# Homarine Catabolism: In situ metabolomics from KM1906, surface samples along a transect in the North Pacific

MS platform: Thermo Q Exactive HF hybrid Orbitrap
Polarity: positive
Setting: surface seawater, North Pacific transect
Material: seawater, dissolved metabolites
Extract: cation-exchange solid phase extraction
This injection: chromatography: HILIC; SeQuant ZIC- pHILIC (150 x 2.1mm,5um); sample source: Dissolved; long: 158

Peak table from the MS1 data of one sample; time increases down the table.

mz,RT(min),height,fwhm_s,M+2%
123.081,15.54,1.5e4,27,-
423.904,15.54,1.4e4,9,-
120.081,15.56,1.8e4,18,-
108.045,15.58,1.9e4,32,-
444.895,15.59,3.4e4,43,-
314.147,15.59,1.7e4,32,-
230.175,15.59,1.6e4,32,-
72.045,15.61,1.6e4,58,-
261.143,15.62,1.6e4,31,-
596.879,15.64,3.2e4,74,-
494.938,15.64,2.0e4,79,-
135.067,15.64,1.7e4,10,-
213.279,15.64,1.7e4,14,-
581.842,15.67,1.7e4,17,-
67.042,15.69,2.1e4,62,-
369.135,15.69,1.6e4,22,-
469.938,15.70,7.1e4,177,-
475.893,15.70,3.3e4,135,-
141.047,15.70,1.7e4,11,-
150.091,15.72,1.6e4,59,-
151.097,15.73,1.6e4,14,-
97.065,15.75,2.3e4,41,-
212.165,15.75,1.9e4,138,-
170.154,15.75,1.8e4,49,-
153.077,15.75,1.7e4,185,-
362.929,15.76,2.8e4,159,-
393.958,15.76,2.5e4,71,-
656.845,15.76,2.3e4,115,-
125.082,15.76,2.3e4,16,-
548.869,15.76,1.5e4,24,-
518.902,15.78,3.3e4,90,-
513.946,15.78,2.3e4,97,-
470.938,15.78,2.3e4,61,-
501.889,15.78,2.3e4,37,-
573.913,15.78,2.3e4,35,-
186.185,15.78,2.2e4,36,-
249.185,15.78,1.6e4,62,-
473.897,15.80,3.2e4,73,-
704.824,15.80,1.8e4,45,-
210.197,15.80,1.7e4,41,-
178.123,15.81,1.9e4,163,-
392.960,15.83,4.3e4,160,-
227.267,15.83,1.6e4,7,-
195.138,15.83,1.5e4,36,-
295.973,15.84,2.3e4,59,-
519.901,15.84,1.5e4,32,-
140.107,15.87,1.5e4,64,-
500.890,15.89,4.0e4,111,-
578.868,15.89,3.5e4,157,-
158.118,15.89,1.7e4,47,-
75.094,15.89,1.6e4,31,-
422.912,15.91,2.0e4,123,-
595.882,15.91,1.9e4,26,-
353.056,15.91,1.6e4,16,-
294.973,15.91,1.5e4,19,-
674.856,15.94,1.6e4,58,-
89.060,15.95,1.7e4,119,-
417.957,15.97,1.9e4,54,-
195.088,16.02,1.9e4,23,-
124.041,16.02,1.8e4,35,-
426.884,16.02,1.7e4,36,-
182.027,16.02,1.6e4,44,-
678.827,16.02,1.5e4,28,-
440.906,16.03,2.8e4,131,-
133.097,16.06,2.9e4,55,-
581.842,16.06,1.5e4,18,-
313.983,16.08,4.6e4,70,-
320.969,16.08,1.9e4,101,-
133.101,16.09,1.5e4,9,-
495.935,16.13,3.1e4,60,-
526.844,16.13,1.5e4,5,-
379.902,16.16,1.5e4,8,-
435.951,16.19,3.0e4,98,-
517.904,16.19,1.9e4,121,-
523.872,16.20,1.6e4,14,-
366.917,16.27,1.6e4,81,-
357.973,16.28,2.6e4,139,-
124.040,16.28,1.7e4,32,-
591.923,16.30,2.1e4,84,-
82.053,16.31,1.6e4,50,-
97.040,16.33,8.5e4,18,-
96.056,16.33,7.4e4,16,-
123.056,16.33,4.8e4,14,-
136.062,16.33,2.4e4,33,-
108.045,16.33,2.1e4,16,-
213.279,16.33,1.9e4,39,-
84.081,16.33,1.8e4,8,-
127.087,16.33,1.7e4,77,-
353.056,16.33,1.7e4,8,-
214.905,16.33,1.6e4,40,-
261.121,16.33,1.6e4,40,-
170.154,16.33,1.6e4,44,-
120.081,16.33,1.5e4,16,-
85.051,16.35,5.9e4,5,-
120.056,16.35,4.9e4,13,-
77.039,16.35,4.3e4,63,-
69.045,16.35,3.8e4,20,-
107.061,16.35,3.2e4,8,-
106.066,16.35,2.3e4,14,-
70.041,16.35,2.3e4,17,-
